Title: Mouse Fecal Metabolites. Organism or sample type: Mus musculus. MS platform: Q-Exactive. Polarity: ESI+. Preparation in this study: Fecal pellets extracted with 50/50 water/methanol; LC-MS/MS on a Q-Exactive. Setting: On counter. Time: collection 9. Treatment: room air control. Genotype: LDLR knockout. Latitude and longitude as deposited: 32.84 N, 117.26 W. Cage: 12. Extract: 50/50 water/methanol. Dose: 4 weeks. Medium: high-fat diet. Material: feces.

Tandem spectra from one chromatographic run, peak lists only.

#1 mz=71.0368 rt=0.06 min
mz         Abundance
=====================
53.039     5
55.018     33
55.055     100
57.058     23
71.033     21
71.037     85

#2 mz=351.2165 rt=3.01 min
mz         Abundance
=====================
70.065     77
81.070     66
86.096     94
95.085     80
107.085    100
109.101    67
120.081    70
133.102    66
147.117    69
269.189    82
271.209    61
287.200    76
289.184    67
333.205    78

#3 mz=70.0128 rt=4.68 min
mz         Abundance
=====================
56.965     100
67.510     19

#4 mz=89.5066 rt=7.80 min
mz         Abundance
=====================
55.935     5
57.935     12
72.937     47
74.938     3
74.998     5
77.999     12
84.946     5
86.006     3
87.004     100
88.004     76

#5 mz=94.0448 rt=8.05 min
mz         Abundance
=====================
53.940     3
54.034     5
56.966     4
64.955     6
67.055     5
68.050     3
71.029     100
72.028     15
80.035     25
81.034     3
